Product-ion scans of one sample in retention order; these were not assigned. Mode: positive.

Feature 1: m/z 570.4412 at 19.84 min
102.069:4 185.166:22 186.170:5 199.180:33 213.159:27 214.162:8 215.136:4 227.175:100 228.178:15 231.172:13 232.171:5 275.028:4 321.133:5 326.244:5 340.258:40 344.255:5 411.333:6 427.226:5

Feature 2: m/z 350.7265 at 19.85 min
101.072:10 118.087:43 131.117:32 136.077:14 156.100:11 183.113:13 201.124:100 202.124:17 214.155:13 229.118:54 231.170:12 239.109:12 242.152:28 243.154:11 269.185:14 296.210:10 306.664:10 324.183:13

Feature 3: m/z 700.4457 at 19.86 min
101.070:28 120.081:100 174.087:53 201.122:52 202.083:59 219.150:34 229.118:89 242.149:89 304.128:24 314.207:32 331.138:34 341.219:28 342.202:96 349.153:53 359.229:73 470.256:74 471.261:42 583.347:33

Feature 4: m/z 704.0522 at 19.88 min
120.081:36 174.086:34 202.082:100 203.138:14 229.119:14 229.158:22 263.135:15 331.140:25 341.220:14 342.204:21 349.151:67 359.231:30 448.218:19 470.261:33 471.257:31 517.307:16 583.342:21 584.343:17

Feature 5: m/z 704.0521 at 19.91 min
120.079:30 157.061:18 174.088:51 175.097:12 202.082:100 229.160:11 242.150:13 263.135:13 331.140:31 332.131:16 349.150:87 350.152:21 446.272:11 448.216:40 449.222:11 470.264:17 583.340:15 584.340:15

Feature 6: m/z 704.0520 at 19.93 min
120.083:67 174.088:56 202.083:92 215.139:18 229.156:23 331.140:31 349.150:100 352.687:19 376.184:15 387.703:15 446.285:15 448.215:68 449.221:16 489.289:17 522.307:17 562.250:22 612.297:15 700.409:15

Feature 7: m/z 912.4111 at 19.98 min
132.102:8 141.111:5 229.148:5 231.169:19 266.148:6 284.162:8 312.154:5 353.186:7 415.254:100 416.257:18 426.199:8 441.309:5 461.213:6 502.285:30 503.293:13 555.231:20 670.274:6 769.338:8

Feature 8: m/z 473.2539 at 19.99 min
99.079:4 120.081:13 148.072:5 169.132:5 170.137:4 171.965:4 214.918:5 215.140:100 215.181:5 216.144:9 231.114:23 243.139:7 243.905:5 255.163:7 290.072:5 356.141:7 381.187:5 397.141:5

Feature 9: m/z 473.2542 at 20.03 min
87.956:4 103.062:4 112.113:7 118.091:4 120.081:25 136.078:7 141.076:4 169.135:7 176.065:5 183.111:6 197.126:6 215.020:4 215.138:100 216.142:10 223.136:4 231.113:33 232.112:6 259.108:5

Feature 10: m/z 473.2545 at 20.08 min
110.071:4 112.043:3 120.080:19 157.837:4 169.134:13 186.083:3 188.050:4 189.095:4 201.018:4 215.139:100 216.143:14 223.061:3 231.113:19 232.114:4 259.107:3 273.208:3 318.062:5 328.197:3

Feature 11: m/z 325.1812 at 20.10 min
109.045:100 110.048:14 116.050:22 156.083:7 166.064:14 221.063:20 222.070:11 227.072:10 234.070:30 235.086:9 236.084:7 238.065:7 242.096:14 247.079:24 250.102:7 261.097:6 262.104:31 263.105:8

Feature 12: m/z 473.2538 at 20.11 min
98.064:6 102.055:6 116.071:7 120.081:32 124.041:8 130.111:8 167.052:6 169.134:23 198.086:6 212.152:7 215.139:100 216.145:24 217.142:11 225.195:6 231.112:18 263.143:7 263.878:7 362.168:8

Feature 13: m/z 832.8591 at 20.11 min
150.058:4 185.123:3 187.152:5 210.978:4 229.153:100 230.157:13 231.163:7 244.088:3 328.218:11 373.244:4 395.225:4 429.250:3 495.213:4 523.760:3 587.313:6 588.324:5 692.343:3 703.404:5

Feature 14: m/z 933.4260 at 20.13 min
231.169:9 245.185:28 246.188:9 298.168:19 332.216:11 339.169:13 385.208:17 408.187:10 415.251:12 429.270:100 429.370:9 430.271:43 441.309:11 497.228:11 516.302:17 582.251:13 703.267:9 704.290:9

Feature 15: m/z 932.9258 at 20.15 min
203.100:6 204.079:7 226.079:6 243.092:8 245.188:27 310.240:6 339.167:9 357.210:7 367.204:7 429.272:100 430.275:18 437.121:8 453.197:8 516.294:26 582.253:7 645.358:8 796.342:8 921.791:8

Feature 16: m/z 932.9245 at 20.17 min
116.071:8 118.089:9 187.108:9 188.105:9 231.159:12 245.186:11 298.174:9 311.170:8 346.138:10 357.218:9 408.231:11 429.271:100 430.275:23 431.280:17 453.203:13 516.303:25 517.316:15 582.258:13

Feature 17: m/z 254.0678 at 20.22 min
92.050:28 93.057:12 99.059:17 104.051:8 108.045:100 137.011:10 140.028:9 142.027:9 146.070:9 147.063:15 156.012:15 164.028:26 165.031:16 166.042:9 167.026:9 169.044:8 214.050:9 223.091:9

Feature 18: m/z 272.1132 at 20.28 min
103.050:12 104.051:12 118.065:25 128.050:30 140.026:62 142.023:13 146.061:26 147.068:54 149.063:10 152.061:14 164.026:100 165.035:45 166.023:45 167.029:16 167.083:10 168.035:10 182.035:37 184.035:34

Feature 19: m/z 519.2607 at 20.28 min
103.054:8 104.055:6 120.080:100 120.107:4 121.082:6 129.067:6 132.101:10 133.097:4 136.075:7 167.078:7 195.076:9 213.084:9 217.083:4 234.180:4 241.078:15 242.081:4 279.171:12 336.118:4

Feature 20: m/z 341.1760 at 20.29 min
109.044:100 116.048:20 144.045:16 166.065:18 188.080:10 215.087:18 221.059:12 222.078:10 230.094:9 234.073:41 238.067:13 246.078:18 247.076:16 248.085:13 262.102:39 263.112:25 294.126:11 339.172:15

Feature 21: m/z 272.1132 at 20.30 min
117.058:7 118.066:14 119.074:9 128.047:7 130.070:13 138.998:9 140.026:43 141.029:11 142.023:14 146.059:9 147.068:44 148.072:9 164.027:100 165.034:28 166.022:18 167.084:15 182.036:56 184.035:11

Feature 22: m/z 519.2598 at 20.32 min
84.047:5 102.069:5 103.056:7 119.924:5 120.081:100 121.085:8 132.103:8 136.072:6 166.087:9 195.079:13 213.085:9 228.087:5 231.110:10 233.163:6 241.079:17 279.171:23 280.174:12 307.730:5

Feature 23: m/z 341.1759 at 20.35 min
109.045:100 116.050:56 156.080:28 157.086:10 166.067:45 221.064:16 227.074:18 234.071:50 241.097:12 242.090:13 243.107:10 247.082:23 248.075:12 260.084:16 261.095:13 262.104:66 263.104:9 317.201:11

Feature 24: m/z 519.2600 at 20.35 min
66.884:9 120.080:100 121.085:12 128.069:9 132.101:13 136.074:12 167.084:10 195.073:9 203.120:8 212.057:8 213.088:13 227.169:8 231.116:8 241.082:10 250.170:9 257.158:8 278.143:8 279.168:15

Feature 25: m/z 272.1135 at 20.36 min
104.051:5 118.063:6 119.072:12 130.064:11 131.072:6 140.026:54 141.027:6 142.024:10 146.061:11 147.068:50 148.069:11 164.026:100 165.033:37 166.023:19 167.030:7 182.037:65 183.042:8 184.031:11

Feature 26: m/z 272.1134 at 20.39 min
104.048:8 118.064:10 128.050:9 130.064:7 131.066:9 140.026:52 141.012:6 141.035:9 142.023:20 146.061:9 147.068:59 164.026:100 165.033:36 166.024:32 167.031:14 182.036:51 183.042:7 184.034:12

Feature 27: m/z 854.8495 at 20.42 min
132.101:11 185.123:6 219.203:6 229.153:100 230.158:25 233.159:6 243.166:6 244.172:6 297.120:6 328.225:10 346.146:6 385.238:6 414.185:6 444.810:8 550.332:6 584.245:8 851.831:5 852.834:6

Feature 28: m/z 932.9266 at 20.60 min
104.051:8 185.098:11 228.129:11 229.155:15 245.185:30 280.161:10 339.165:17 378.838:9 385.207:12 429.270:100 430.275:23 453.207:16 472.215:8 516.300:69 517.300:17 582.260:8 583.253:8 797.345:10

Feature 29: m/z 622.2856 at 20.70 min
132.102:100 157.097:14 167.081:16 185.093:12 228.136:8 229.116:9 245.186:35 254.116:20 270.178:12 272.124:20 311.170:21 339.168:20 340.167:8 367.196:10 430.262:14 434.307:9 453.218:8 582.248:20

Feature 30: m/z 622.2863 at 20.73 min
102.055:11 132.102:100 133.106:14 157.096:28 167.081:12 185.091:28 226.083:13 228.137:12 245.185:22 254.112:12 280.165:23 294.151:11 311.172:20 339.162:32 357.174:10 367.194:9 408.189:15 453.209:29

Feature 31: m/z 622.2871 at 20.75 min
132.101:100 157.096:11 166.087:10 167.081:29 173.126:12 185.090:19 198.088:10 201.122:11 244.091:18 245.186:34 254.116:35 270.177:21 311.171:12 312.170:11 339.165:17 357.179:14 453.197:13 582.276:14

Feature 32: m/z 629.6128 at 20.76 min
132.102:100 133.099:8 157.101:13 185.091:12 197.962:8 245.184:8 254.108:11 272.118:8 279.178:8 298.181:12 311.180:11 333.695:8 373.160:9 408.187:8 429.285:8 444.220:8 453.214:9 538.273:9

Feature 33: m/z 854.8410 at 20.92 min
105.049:4 155.079:4 160.179:4 187.144:4 212.146:4 229.154:100 230.161:14 231.160:4 247.145:4 328.220:10 329.228:4 330.235:4 356.212:4 409.228:4 411.298:5 802.817:4 852.321:4 854.829:7

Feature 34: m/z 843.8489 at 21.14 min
101.931:8 166.847:7 210.805:6 221.072:9 229.154:100 230.159:23 231.154:7 243.188:9 261.140:8 263.135:6 276.032:7 328.215:7 334.164:5 341.152:8 364.166:10 447.023:7 452.263:6 730.378:5

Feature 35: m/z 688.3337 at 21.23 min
104.053:17 159.091:100 160.096:17 187.089:12 212.102:13 240.099:28 242.098:14 272.173:11 290.132:34 301.155:21 318.131:43 318.183:41 319.127:15 343.148:11 371.139:32 529.224:21 557.214:21 558.227:17

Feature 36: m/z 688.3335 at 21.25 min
104.054:19 159.092:100 160.093:31 187.088:14 212.105:15 240.098:47 272.173:18 290.131:15 291.137:14 295.140:25 301.155:27 318.128:42 318.181:36 343.143:24 371.139:60 372.140:21 529.225:15 557.219:20

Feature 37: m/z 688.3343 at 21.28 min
104.053:9 159.093:100 160.095:21 240.098:46 255.141:10 272.178:12 290.130:20 291.130:9 295.138:16 296.144:14 301.154:25 318.128:23 318.181:52 319.184:18 343.146:17 371.138:38 372.143:12 559.213:11

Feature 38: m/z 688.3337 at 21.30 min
104.053:12 159.092:100 160.094:11 240.095:22 272.177:13 291.130:15 292.141:15 301.158:20 318.125:27 318.182:48 319.182:12 343.143:13 371.133:32 372.138:20 373.150:14 529.221:16 530.232:13 557.219:15

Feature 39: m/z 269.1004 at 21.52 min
110.073:17 149.102:7 157.094:7 166.121:7 179.057:8 183.089:7 184.021:7 195.056:7 196.063:33 197.067:12 209.069:32 210.080:26 211.083:10 223.054:12 224.070:9 237.066:100 238.064:15 255.078:21

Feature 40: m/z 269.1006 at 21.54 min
99.091:6 110.074:6 124.067:6 181.073:12 182.057:6 186.847:6 196.063:36 197.068:8 208.059:8 209.069:46 210.079:22 211.051:10 211.084:8 223.052:10 225.073:6 237.066:100 238.070:18 240.055:7

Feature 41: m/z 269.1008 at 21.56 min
136.079:7 149.097:9 165.092:6 181.072:13 182.062:10 185.069:9 195.058:11 196.063:42 197.067:10 209.070:34 210.077:18 211.050:7 211.085:9 223.050:7 236.241:7 237.066:100 238.069:26 239.071:10

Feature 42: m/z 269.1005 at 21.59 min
113.024:6 143.057:6 154.069:7 155.066:10 159.091:7 176.114:5 181.077:15 182.077:8 196.061:23 209.072:21 210.079:19 211.047:8 211.086:8 236.055:5 237.066:100 238.071:5 239.072:8 241.097:5

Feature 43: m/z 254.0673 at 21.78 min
92.050:30 93.055:10 94.060:10 99.058:16 101.090:5 103.045:5 107.064:5 108.045:100 109.050:8 110.051:4 118.067:5 146.071:14 147.080:11 156.012:51 160.087:12 161.093:5 184.920:4 225.142:5

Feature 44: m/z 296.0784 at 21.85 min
92.050:14 107.059:8 108.043:77 110.973:8 134.060:100 135.064:28 136.075:15 146.072:19 147.080:18 148.085:13 156.009:15 160.090:34 160.121:8 161.086:9 162.067:12 176.026:10 188.079:11 198.021:12

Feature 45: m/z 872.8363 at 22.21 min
101.072:30 104.054:21 118.086:34 161.074:11 187.141:35 189.069:36 191.060:12 215.142:24 249.125:83 251.124:13 306.146:100 307.152:11 343.197:72 344.199:19 462.248:48 463.255:20 575.329:24 575.339:13

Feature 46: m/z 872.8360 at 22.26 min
101.071:23 104.053:49 105.058:24 118.085:33 189.070:33 215.139:46 249.125:56 288.142:18 306.148:100 307.154:17 308.145:16 343.197:50 344.196:19 461.241:17 462.248:62 463.250:21 575.344:17 793.422:16

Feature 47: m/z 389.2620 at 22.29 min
110.072:62 125.099:46 126.967:40 147.043:40 147.108:100 167.088:38 168.063:52 172.168:48 177.084:44 183.129:40 190.131:42 191.070:44 255.065:44 266.072:40 267.228:40 291.069:44 317.276:48 352.216:40

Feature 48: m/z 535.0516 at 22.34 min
188.074:88 276.128:8 293.959:29 294.956:9 300.989:8 301.980:26 302.989:100 303.987:14 304.996:13 312.968:10 318.974:10 319.994:24 346.980:16 347.964:23 348.976:73 349.978:27 350.978:17 387.994:8

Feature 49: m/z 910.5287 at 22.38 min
169.135:72 170.136:12 197.129:21 226.953:11 229.153:100 316.128:14 373.154:19 385.254:8 425.275:77 426.281:20 458.240:23 486.234:75 487.240:19 583.295:8 584.298:12 654.358:22 682.355:36 683.354:15

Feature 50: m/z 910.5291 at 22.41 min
169.134:99 170.137:13 197.128:17 198.136:10 229.154:100 230.159:9 373.153:24 425.274:98 426.276:17 458.239:37 486.235:79 487.229:29 488.236:12 583.294:17 654.359:42 655.372:13 682.354:42 683.364:14

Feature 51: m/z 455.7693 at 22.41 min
120.079:14 123.044:10 163.075:8 169.134:46 225.056:8 229.155:100 230.158:18 231.112:27 259.105:16 300.209:8 316.128:28 317.139:8 328.223:8 373.151:25 374.148:11 397.264:8 416.192:8 424.248:17

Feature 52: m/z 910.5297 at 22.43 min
169.134:80 170.136:20 197.129:22 229.155:100 230.161:21 242.151:11 373.149:37 425.274:89 426.277:32 427.282:14 458.235:29 486.236:81 487.240:41 583.291:31 654.364:23 682.354:65 683.357:22 684.360:14

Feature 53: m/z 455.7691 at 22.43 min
60.958:7 62.093:9 120.081:14 143.121:7 169.133:35 183.142:7 197.132:12 212.144:7 229.155:100 230.156:29 231.112:38 259.109:12 307.187:8 311.169:9 316.136:15 316.919:8 373.152:46 453.237:9

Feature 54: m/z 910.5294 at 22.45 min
169.134:100 170.137:19 197.126:12 226.949:13 229.153:61 230.158:15 373.153:16 374.162:11 425.275:85 426.277:16 458.235:27 486.233:90 487.239:20 583.278:13 652.401:11 654.361:37 682.356:47 683.362:13

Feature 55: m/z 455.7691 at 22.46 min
105.035:9 132.044:10 169.135:26 170.137:12 189.091:9 229.154:100 231.107:16 231.159:9 232.121:14 259.109:12 316.130:23 328.126:9 333.162:9 345.156:16 373.153:34 374.157:22 410.190:9 453.245:12

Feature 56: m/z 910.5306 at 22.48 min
169.132:97 197.125:16 226.953:12 229.124:9 229.155:100 230.159:11 373.148:15 425.276:53 426.280:16 458.240:23 459.240:9 486.235:69 487.236:15 583.286:9 584.284:9 654.360:14 682.358:18 683.368:18

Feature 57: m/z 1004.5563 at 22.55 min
136.074:13 265.110:7 267.118:9 279.165:8 283.129:100 284.136:13 295.107:24 311.127:8 366.150:7 393.926:8 396.159:7 414.169:98 415.165:24 416.170:14 419.194:8 430.163:24 513.235:22 514.238:19

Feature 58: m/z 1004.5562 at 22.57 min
107.124:5 136.076:14 232.125:5 281.953:5 283.128:100 284.130:9 295.109:10 343.195:6 396.155:12 414.168:69 415.171:15 416.168:13 430.163:7 495.218:6 513.236:21 514.233:7 701.302:10 965.152:5

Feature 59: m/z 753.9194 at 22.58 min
101.070:11 104.051:13 120.067:34 136.077:100 187.144:23 215.138:23 217.077:10 265.116:26 267.115:21 282.992:10 283.128:49 284.133:14 295.112:13 343.196:34 344.188:12 375.248:10 414.167:12 513.235:13

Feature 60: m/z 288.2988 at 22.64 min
60.954:7 97.974:5 102.106:6 106.086:100 107.088:7 113.061:7 120.111:7 121.013:7 121.063:5 129.111:6 135.077:7 139.005:5 145.099:7 163.068:7 211.233:6 240.227:6 241.234:11 270.279:5

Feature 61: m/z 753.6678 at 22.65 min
101.071:18 104.052:29 120.064:38 129.102:13 136.076:100 137.080:17 187.145:41 215.139:32 265.115:11 267.116:14 283.129:67 284.132:14 289.139:10 295.112:21 343.197:50 344.205:10 396.155:17 414.170:16

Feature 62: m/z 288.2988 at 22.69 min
77.986:7 89.009:6 102.092:6 104.015:7 105.944:8 106.086:100 107.090:15 108.091:6 113.043:7 121.067:7 140.032:6 183.174:7 184.180:6 213.095:8 240.230:10 241.236:8 242.233:9 286.273:9

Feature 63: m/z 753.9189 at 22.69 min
101.071:22 102.055:10 104.053:30 120.065:39 136.075:100 137.081:15 187.142:36 215.139:22 267.113:12 269.109:8 283.127:64 284.129:12 295.114:20 343.196:33 344.203:8 414.167:10 415.175:12 513.242:9

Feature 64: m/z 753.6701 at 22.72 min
101.070:14 104.052:29 105.054:8 119.052:9 120.066:31 136.075:100 137.079:13 187.143:33 205.120:11 215.137:34 216.139:9 283.128:74 284.132:12 295.111:13 343.197:35 344.201:12 397.168:9 414.170:16

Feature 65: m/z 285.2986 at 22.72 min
48.929:5 95.081:8 97.100:5 98.958:6 106.086:49 109.100:6 121.104:5 123.115:5 160.123:5 182.925:6 183.173:12 185.007:7 205.037:6 234.935:6 240.231:100 241.238:18 242.233:7 244.259:5

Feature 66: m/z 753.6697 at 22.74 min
101.070:12 104.054:24 120.066:71 120.081:17 129.064:10 136.075:100 187.144:25 188.148:9 215.140:41 266.102:10 267.115:12 283.131:63 284.135:15 288.135:14 295.114:13 343.196:41 344.201:11 414.172:21

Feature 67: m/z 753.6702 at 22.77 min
101.070:24 104.052:31 120.066:46 136.075:100 137.080:11 187.146:19 203.116:8 215.138:33 216.143:8 242.150:10 247.098:9 267.118:8 283.129:69 295.111:8 343.198:39 344.202:14 394.179:9 414.172:15

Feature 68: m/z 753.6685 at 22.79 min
101.068:11 102.056:13 104.053:31 120.065:52 136.075:100 137.076:15 187.144:20 188.151:10 215.137:36 265.116:10 267.118:9 283.127:58 284.133:15 295.110:17 296.106:11 343.198:45 414.167:15 560.258:10

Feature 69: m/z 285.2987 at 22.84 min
46.920:4 95.085:16 97.926:3 102.089:3 103.123:4 106.087:47 109.100:15 123.114:5 124.123:3 149.131:3 165.169:3 183.172:11 239.298:4 240.232:100 240.283:3 241.236:20 244.262:3 270.276:5

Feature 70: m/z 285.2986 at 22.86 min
96.086:5 97.010:4 97.106:4 102.092:6 104.071:10 105.072:4 106.086:100 109.100:11 120.104:4 151.129:4 153.901:5 165.164:8 183.174:6 192.948:5 203.055:5 240.234:82 241.237:23 242.234:6

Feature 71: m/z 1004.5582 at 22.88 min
120.062:5 267.110:10 283.128:66 284.132:22 285.137:7 295.111:15 343.196:6 394.179:8 396.154:11 414.168:100 415.171:21 416.162:14 513.240:34 514.238:11 515.236:5 644.268:7 701.299:13 1000.214:6

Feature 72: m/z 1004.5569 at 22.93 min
136.074:15 187.147:10 265.116:7 266.098:14 283.127:87 284.131:14 295.111:25 343.196:10 394.186:7 414.169:100 414.283:7 415.167:20 416.171:9 513.236:24 514.242:8 515.232:7 635.390:7 701.294:9

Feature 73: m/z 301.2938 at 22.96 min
95.087:6 105.031:4 107.048:3 109.102:4 110.070:4 114.943:3 129.109:4 151.004:3 165.164:6 183.174:17 184.176:4 203.072:3 221.198:4 231.889:4 240.231:100 241.235:27 242.239:5 254.053:4

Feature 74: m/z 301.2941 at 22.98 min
109.101:9 123.119:3 135.079:3 137.074:3 140.081:3 147.862:3 151.095:3 157.041:3 158.911:4 165.159:6 183.174:17 206.146:3 208.964:3 212.947:3 240.231:100 241.236:10 242.238:9 284.261:5

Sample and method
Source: Homo sapiens
Mass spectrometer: maXis
Clinical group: cystic fibrosis
Material: sputum
Method: maXis instrument, HPLC
Dataset: CF sputum HPLC CF v non-CF maxis
Repository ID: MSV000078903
